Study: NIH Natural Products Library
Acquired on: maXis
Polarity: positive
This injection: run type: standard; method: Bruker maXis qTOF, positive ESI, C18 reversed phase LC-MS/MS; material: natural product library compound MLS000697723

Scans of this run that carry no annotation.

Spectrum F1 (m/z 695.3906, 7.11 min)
128.952 465
235.910 277
291.062 317
310.286 366
311.297 297
325.128 307
326.335 307
337.862 336
356.078 336
360.233 455
371.141 317
371.183 455
374.816 406
385.174 326
413.254 396
473.835 336
509.371 336
538.789 445
540.717 356
553.257 326
578.778 326
622.387 376
625.400 336
664.426 415
691.461 455
692.452 999
693.452 485
693.493 435

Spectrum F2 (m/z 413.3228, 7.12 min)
155.117 117
163.146 152
229.849 14
233.856 80
234.099 103
302.099 46
332.938 126
344.258 83
413.326 999

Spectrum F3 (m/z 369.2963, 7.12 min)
133.062 137
164.152 174
169.105 301
184.888 275
364.318 211
367.180 143
367.264 111
369.299 999

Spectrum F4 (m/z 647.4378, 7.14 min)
111.083 342
113.984 168
133.106 201
140.938 212
156.950 299
184.886 195
262.896 201
294.181 228
322.171 288
341.222 255
347.170 233
363.160 201
372.163 212
441.279 179
443.822 174
517.246 163
528.771 179
543.040 244
561.402 168
591.268 201
596.297 288
601.431 364
612.902 168
631.794 179
642.838 174
645.394 206
645.488 201
647.442 999

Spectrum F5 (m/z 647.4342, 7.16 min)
107.969 581
158.963 745
184.891 672
184.983 817
220.936 636
226.943 490
243.939 981
259.121 836
260.889 817
270.868 472
291.110 981
299.097 672
328.934 672
329.027 545
346.800 545
366.852 763
391.904 690
426.859 509
439.881 581
498.738 600
517.133 509
545.394 509
562.397 618
569.300 672
603.399 781
644.443 618
645.500 999
645.550 490

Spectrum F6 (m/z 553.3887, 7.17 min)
107.965 252
117.959 252
125.135 303
203.116 289
211.086 303
216.102 289
235.826 400
265.127 289
282.997 318
296.336 296
298.333 266
313.184 999
314.190 459
314.195 296
315.165 377
372.186 318
419.192 607
435.214 326
477.196 274
480.956 407
512.905 326
516.274 274
523.457 348
550.628 429
551.304 252
551.379 266
551.618 296
553.386 340

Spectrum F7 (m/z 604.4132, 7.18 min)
211.089 666
255.103 473
264.917 649
265.955 473
324.835 614
327.953 140
336.890 508
375.808 508
381.307 561
477.253 526
503.823 649
532.659 561
565.129 280
576.504 649
577.402 508
597.722 526
597.868 175
601.524 193
602.544 421
602.750 929
604.415 999

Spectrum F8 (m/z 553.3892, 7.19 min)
111.037 276
123.042 311
158.966 212
169.986 194
205.101 282
209.197 182
220.936 270
245.836 259
269.256 253
294.946 188
296.250 217
298.350 176
299.334 188
312.232 153
313.137 170
313.179 999
314.191 388
316.672 206
391.435 217
403.222 176
413.312 159
419.178 229
472.754 165
488.395 176
550.642 253
551.359 200
551.631 546
553.395 335

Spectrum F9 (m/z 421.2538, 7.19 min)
100.964 263
120.092 251
125.055 209
134.936 275
135.004 203
135.051 449
151.115 329
153.054 999
156.992 78
171.062 706
184.891 281
203.014 257
209.111 132
214.027 227
221.108 245
303.124 305
308.155 287
309.117 287
321.829 185
362.231 203
369.193 66
405.166 180
419.241 305
421.252 138

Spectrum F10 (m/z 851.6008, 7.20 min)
226.953 999
227.961 624
259.095 582
311.002 541
313.182 610
314.854 374
321.882 472
322.904 472
330.806 374
362.940 624
370.310 541
402.211 527
416.242 458
421.248 624
447.903 624
451.808 402
452.900 388
516.789 582
523.366 610
534.977 374
537.438 444
544.790 416
553.392 610
610.996 444
697.562 374
705.824 388
712.720 444
816.415 708

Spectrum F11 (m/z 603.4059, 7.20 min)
117.095 169
128.957 269
144.070 225
155.810 50
177.142 100
195.126 206
208.096 75
238.115 269
265.964 300
282.271 200
284.814 206
295.993 306
299.906 381
303.963 219
325.050 119
387.284 150
421.881 219
483.188 156
494.387 225
515.848 181
537.382 231
585.517 325
598.476 175
603.400 999

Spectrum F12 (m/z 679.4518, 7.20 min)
135.000 641
150.123 999
184.910 716
224.140 358
226.940 522
243.952 835
250.902 656
253.868 388
294.079 537
301.204 388
311.294 537
325.283 418
352.793 477
356.857 373
365.972 552
371.157 597
383.135 418
392.803 477
393.126 373
453.739 686
455.560 537
463.174 447
495.259 388
567.265 477
582.780 388
650.338 388
677.243 388
677.467 522

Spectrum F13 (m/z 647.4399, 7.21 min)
97.098 519
139.010 739
159.016 679
184.883 779
221.051 600
226.943 739
287.208 600
306.160 699
309.173 779
337.237 619
364.835 560
372.168 560
373.200 659
375.229 519
385.168 879
409.799 639
413.161 679
421.260 999
442.804 579
474.343 539
539.391 759
565.114 759
585.411 539
603.375 719
643.893 639
645.030 639
645.222 699
645.464 619

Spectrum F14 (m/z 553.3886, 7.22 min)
95.082 250
107.963 297
119.953 281
158.106 359
175.200 219
185.891 265
198.869 390
205.249 320
229.972 211
239.086 351
244.863 351
256.060 219
263.194 336
283.821 242
298.271 382
301.138 250
313.181 999
314.189 695
315.195 343
483.250 226
483.296 242
539.312 250
550.523 281
550.624 273
551.466 562
551.634 476
551.700 258
551.845 312

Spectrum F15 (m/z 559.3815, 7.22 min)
162.948 177
167.981 94
184.888 177
196.089 187
245.246 94
264.894 198
271.153 104
282.277 135
290.923 125
317.178 156
327.224 203
357.146 172
411.230 281
411.262 88
427.265 83
445.870 193
459.676 219
478.239 166
486.777 125
513.362 151
513.612 265
514.368 276
525.288 120
526.324 130
527.411 187
556.869 135
557.436 130
559.383 999

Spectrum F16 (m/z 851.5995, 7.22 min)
106.948 265
189.126 265
226.961 379
232.916 363
279.924 257
313.173 280
320.868 310
333.152 242
369.280 242
372.177 454
385.179 295
390.077 257
416.205 280
422.793 288
428.752 280
440.244 295
441.242 280
483.393 280
507.290 318
553.398 250
570.853 295
594.218 250
646.966 250
657.728 303
775.871 303
808.002 257
849.569 295
851.609 999

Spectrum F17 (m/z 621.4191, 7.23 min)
134.993 256
165.050 250
200.867 295
216.831 211
226.955 275
240.951 282
287.821 333
297.779 269
309.193 275
311.297 301
313.183 275
315.182 192
333.188 192
358.909 211
366.905 218
367.275 263
371.164 596
395.165 199
395.992 250
396.741 288
408.868 199
423.067 230
554.382 224
561.372 237
579.656 230
608.022 250
619.428 211
621.420 999

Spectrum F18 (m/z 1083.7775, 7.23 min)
129.981 134
135.005 142
158.968 175
178.971 134
191.928 168
215.824 142
216.928 138
226.948 183
269.007 149
291.932 142
309.915 153
309.988 183
312.168 153
313.180 294
355.167 142
363.869 168
394.888 134
521.877 164
539.173 160
553.387 999
554.246 134
554.393 179
556.399 194
578.683 160
669.438 179
679.995 149
755.669 142
1021.637 164

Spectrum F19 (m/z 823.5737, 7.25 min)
158.965 248
237.108 184
265.963 211
335.218 173
341.181 227
353.832 140
359.829 189
416.489 194
436.726 211
463.190 189
465.167 211
469.913 184
473.185 216
506.702 227
535.274 221
535.325 146
537.367 173
553.400 146
621.255 167
640.653 211
692.004 178
707.479 157
721.010 221
761.501 248
820.615 140
821.579 157
821.922 140
823.572 999

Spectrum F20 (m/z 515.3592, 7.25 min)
97.021 999
119.056 706
135.076 516
142.937 706
156.140 516
183.052 500
184.885 482
212.091 671
239.196 861
258.825 241
282.809 654
290.295 241
320.291 654
327.930 895
329.059 413
343.261 827
382.282 706
407.239 362
408.876 929
472.454 310
506.371 344
508.572 344
513.368 843
513.427 448

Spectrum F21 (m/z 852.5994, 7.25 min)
127.061 291
151.090 333
158.958 416
226.233 316
226.958 291
243.951 258
244.847 375
264.935 350
284.819 416
313.189 333
314.137 366
314.183 308
343.246 408
353.095 391
364.716 316
384.932 441
397.097 366
425.145 316
426.812 325
432.750 275
446.723 375
477.190 266
553.391 999
601.609 475
608.321 441
770.441 408
837.780 291
852.608 450

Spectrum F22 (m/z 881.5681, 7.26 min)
200.949 482
204.167 620
217.103 775
227.195 534
239.224 775
265.960 448
293.123 758
318.896 500
359.878 620
379.919 482
388.863 999
406.930 603
463.126 620
535.122 431
553.388 586
554.400 413
555.404 568
576.358 706
585.304 723
608.822 396
707.308 431
711.364 792
712.362 431
745.319 413
780.295 655
790.911 517
820.821 534
879.538 568

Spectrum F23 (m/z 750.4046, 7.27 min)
175.100 49
228.138 38
251.084 63
301.027 38
317.033 41
321.207 49
331.146 37
383.181 38
387.207 51
387.218 47
411.977 47
441.273 57
487.170 39
572.257 38
653.309 81
655.326 65
680.908 42
693.341 264
694.343 100
695.341 125
696.358 45
709.380 999
710.205 39
710.306 42
710.378 500
711.378 439
712.382 279
713.386 56

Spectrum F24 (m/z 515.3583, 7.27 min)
95.088 253
121.069 278
123.101 247
129.990 271
170.025 259
181.094 197
184.891 253
198.123 290
202.807 191
266.870 197
277.147 265
280.191 191
313.016 259
313.150 240
320.772 228
325.799 321
333.657 185
346.799 247
347.931 160
382.216 154
419.276 321
468.284 234
470.324 222
472.359 234
513.283 278
513.341 204
513.373 197
515.357 999

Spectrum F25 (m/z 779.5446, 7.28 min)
161.025 168
194.979 202
210.977 173
226.946 149
253.141 187
263.166 197
268.257 168
336.842 178
337.844 168
346.210 149
353.840 211
355.268 159
371.168 216
409.927 149
422.236 226
433.243 173
447.287 187
457.826 149
533.867 139
553.379 216
554.391 144
582.765 154
608.474 197
617.605 154
623.396 173
733.500 221
777.507 139
779.550 999

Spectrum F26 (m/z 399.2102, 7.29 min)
144.984 304
177.160 313
182.891 408
210.117 261
239.856 43
243.071 304
244.076 261
270.839 304
283.266 999
309.120 374
355.227 295
383.112 209
393.027 348
399.210 556

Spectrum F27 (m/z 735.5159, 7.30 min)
165.092 118
182.052 150
213.015 112
217.095 136
227.183 109
244.854 130
268.952 121
285.984 103
303.866 112
330.252 186
335.959 106
364.207 153
371.165 97
421.256 103
431.890 124
458.346 139
469.371 100
503.300 112
507.703 115
649.435 115
651.084 121
674.185 124
674.495 106
725.647 136
732.903 106
733.466 112
733.518 94
735.519 999

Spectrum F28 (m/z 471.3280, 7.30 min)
111.043 285
113.087 571
116.050 714
128.946 428
129.981 507
140.077 587
166.124 999
280.108 349
313.380 143
328.306 555
379.207 603
436.178 492
452.146 270
462.275 539
466.435 254
469.268 650

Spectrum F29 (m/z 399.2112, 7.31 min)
114.095 516
136.108 527
137.036 417
137.090 274
145.994 296
150.089 450
173.088 340
184.883 318
203.017 318
231.984 428
243.076 571
283.261 494
343.122 307
363.020 198
372.147 340
396.456 362
397.241 329
399.208 999

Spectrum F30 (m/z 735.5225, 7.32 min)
127.113 247
202.892 184
209.082 223
261.948 170
279.103 184
280.081 199
295.877 189
301.138 238
304.963 160
308.309 199
323.921 160
329.201 213
342.860 218
375.206 175
382.364 194
398.198 160
441.285 179
467.334 179
483.070 175
505.240 165
505.347 291
519.280 165
553.123 242
669.418 238
698.993 276
732.887 209
735.514 999
735.526 795

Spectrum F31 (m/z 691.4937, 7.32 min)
144.924 112
148.094 120
158.968 139
182.074 104
185.893 123
189.017 142
216.925 93
224.080 117
282.000 101
336.919 126
353.271 120
360.325 117
383.244 117
399.227 128
433.820 93
446.804 112
468.781 158
491.267 139
536.838 82
566.668 90
574.336 101
606.425 82
608.323 98
619.819 82
629.430 109
634.123 96
639.854 123
691.497 999

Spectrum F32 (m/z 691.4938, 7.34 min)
129.985 848
142.932 622
159.124 999
200.952 886
226.956 716
311.297 660
313.200 697
313.887 660
322.936 584
326.832 811
332.810 773
333.803 905
344.790 641
363.934 603
375.846 603
407.079 791
435.280 829
450.277 622
473.308 679
553.422 679
605.423 962
614.647 999
629.404 716
655.357 584
666.481 641
684.836 603
688.471 773
688.518 622

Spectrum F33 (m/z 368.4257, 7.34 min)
131.129 161
137.134 153
177.038 153
184.888 157
347.334 166
366.178 109
368.429 999

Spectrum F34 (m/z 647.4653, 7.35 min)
162.925 117
177.866 101
184.894 131
185.894 120
198.895 85
226.119 104
226.951 101
243.936 112
260.889 93
286.148 93
293.141 96
346.785 90
347.174 87
371.168 131
372.155 85
385.226 98
405.062 126
437.334 96
552.136 85
561.391 87
575.810 104
580.323 101
583.895 120
619.532 101
631.453 87
645.140 104
645.545 87
647.467 999

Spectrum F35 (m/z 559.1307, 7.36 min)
163.153 366
178.111 599
188.062 577
195.062 422
199.170 544
200.954 377
209.085 433
233.910 399
237.166 477
238.855 388
246.945 444
281.298 810
282.284 411
301.068 510
310.318 355
320.861 355
347.185 433
377.166 422
391.123 366
403.249 477
421.243 521
425.453 444
433.226 422
469.306 388
546.374 444
556.140 411
557.427 411
559.139 999

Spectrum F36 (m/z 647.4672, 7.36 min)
184.885 53
188.893 55
226.952 75
235.053 79
243.935 66
250.195 59
255.105 77
283.254 60
292.115 73
296.870 84
311.894 73
323.927 55
330.823 86
347.176 79
348.194 57
371.179 60
396.055 68
403.281 77
441.288 59
466.731 70
470.039 79
471.036 62
517.050 59
518.980 51
538.152 77
561.390 71
568.990 73
647.465 999

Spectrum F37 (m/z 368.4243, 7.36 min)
94.985 107
105.068 144
115.006 263
202.963 127
240.056 152
254.241 193
258.291 181
275.982 173
282.287 148
285.029 144
287.777 95
300.199 148
368.421 999

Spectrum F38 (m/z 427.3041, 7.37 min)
114.955 819
114.970 380
123.068 620
161.131 879
169.081 999
178.056 699
191.209 100
207.101 500
255.102 899
283.857 679
311.286 639
311.318 859
312.302 660
315.111 260
395.433 480
414.189 639
425.362 340

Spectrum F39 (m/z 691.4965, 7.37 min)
118.928 485
149.130 446
158.963 340
221.181 340
226.955 534
252.879 456
255.115 427
285.799 456
309.284 349
311.297 456
318.750 456
353.207 330
371.172 495
377.804 369
381.271 359
408.252 407
428.216 340
529.351 349
539.242 378
586.793 359
603.872 427
608.446 504
627.333 359
632.403 359
684.142 398
689.426 369
689.583 340
691.492 999

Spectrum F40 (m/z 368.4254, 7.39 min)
100.048 187
117.852 107
119.084 124
119.126 53
175.139 67
191.072 114
203.261 60
215.050 144
246.185 87
281.078 160
299.179 150
307.704 87
320.095 140
338.170 87
341.748 100
349.336 100
352.180 70
368.425 999

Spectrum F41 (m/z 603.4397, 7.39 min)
133.083 87
145.064 107
157.104 98
158.959 103
199.032 85
245.854 78
246.144 207
256.128 96
264.152 96
267.079 78
274.147 158
280.138 85
285.944 112
292.150 85
330.208 89
342.421 89
362.102 89
366.231 91
400.213 91
407.814 87
430.217 116
437.238 107
448.421 80
490.249 82
537.388 87
542.344 85
579.325 82
603.442 999

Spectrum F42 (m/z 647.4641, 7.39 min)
128.059 146
147.117 284
235.050 355
260.034 138
280.948 182
283.268 169
291.113 146
291.867 146
292.122 200
293.144 146
308.889 146
310.837 155
337.142 151
339.133 195
347.193 258
367.161 146
371.157 160
400.747 160
408.212 151
442.280 235
453.993 186
456.826 195
479.707 142
521.282 213
566.231 191
603.487 151
614.395 262
647.462 999

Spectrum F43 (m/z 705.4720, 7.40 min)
133.099 311
161.015 214
173.075 370
175.034 221
221.181 311
226.952 260
301.843 208
304.928 234
322.185 311
346.788 214
365.245 246
366.299 253
385.171 221
394.330 208
422.748 350
431.249 279
488.808 201
522.091 311
581.603 272
598.208 201
600.308 272
661.372 363
697.383 246
702.438 201
702.596 285
703.451 260
703.503 201
705.472 999

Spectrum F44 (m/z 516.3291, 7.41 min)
146.074 248
147.042 277
157.099 255
158.959 277
174.127 284
181.159 292
184.894 248
190.868 459
202.082 321
202.122 642
203.122 343
216.102 292
248.130 248
249.129 437
250.073 328
266.134 284
273.133 270
303.169 263
317.168 284
330.137 270
336.401 459
344.188 489
367.313 364
379.385 357
404.202 430
406.225 292
456.304 561
516.336 999

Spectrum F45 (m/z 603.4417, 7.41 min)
97.029 132
119.931 109
148.087 126
173.059 121
185.885 118
196.061 118
212.141 129
214.951 115
226.952 132
246.154 109
249.994 115
274.151 123
292.151 103
330.820 152
332.078 103
352.838 106
427.739 106
443.751 118
483.315 126
485.387 106
490.249 123
517.351 149
520.319 106
534.429 118
542.351 175
562.373 118
570.873 158
603.446 999

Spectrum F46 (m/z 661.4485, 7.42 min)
138.047 135
158.966 288
159.976 177
205.155 173
215.909 127
221.173 135
226.940 158
252.885 131
288.910 142
310.308 158
320.968 154
327.059 238
381.236 142
426.074 119
439.188 119
459.813 211
477.495 146
485.286 154
495.272 142
502.683 188
510.348 146
608.381 123
619.774 154
659.307 142
659.409 131
659.626 131
659.946 131
661.447 999

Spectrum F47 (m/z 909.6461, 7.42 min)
140.068 301
173.804 294
226.950 404
243.936 308
266.991 301
270.976 294
310.273 205
330.788 363
359.226 308
364.857 205
437.775 308
439.872 212
506.941 246
528.391 274
544.780 212
553.245 431
554.256 240
556.625 226
560.774 233
602.822 212
631.138 240
641.904 253
669.454 404
811.673 219
846.533 226
905.725 233
906.839 233
909.636 999

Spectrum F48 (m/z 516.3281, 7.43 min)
117.090 650
142.994 505
161.020 445
173.086 818
174.140 590
175.137 831
202.123 650
203.111 469
203.136 494
206.083 517
221.137 505
239.034 614
248.131 999
249.136 457
259.865 578
265.870 602
266.146 481
281.048 494
300.206 494
304.209 590
375.206 614
404.210 734
410.428 686
456.315 806
463.157 494
484.370 530
513.279 481
516.330 746

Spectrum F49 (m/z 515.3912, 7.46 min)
135.116 131
147.122 91
149.860 123
174.929 84
184.886 106
225.818 155
230.118 81
235.169 76
257.247 101
259.111 86
283.111 104
301.218 99
318.837 109
360.219 86
367.199 79
377.840 133
400.079 91
404.234 89
425.783 86
446.355 131
459.280 106
478.210 81
510.861 84
511.766 94
513.293 123
513.348 86
513.406 81
515.398 999

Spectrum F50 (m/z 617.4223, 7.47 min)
129.988 268
176.954 221
216.067 335
221.173 235
242.943 288
269.080 295
278.136 215
279.153 255
290.136 248
295.189 221
299.066 268
352.801 349
387.206 335
387.249 362
406.944 215
425.366 248
428.263 255
435.372 268
484.362 295
504.270 228
517.192 241
547.358 295
557.416 228
570.655 282
615.156 362
615.380 315
615.555 436
617.427 999

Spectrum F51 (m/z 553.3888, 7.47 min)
159.117 343
199.131 596
255.230 343
277.957 394
298.343 353
301.209 878
302.213 434
314.209 454
315.194 494
317.239 383
321.233 272
331.216 282
345.315 333
369.205 474
387.233 293
390.168 343
395.035 323
451.305 404
473.321 394
485.151 515
491.334 282
497.268 404
533.018 504
550.356 605
550.431 333
550.621 999
551.418 353
551.627 868
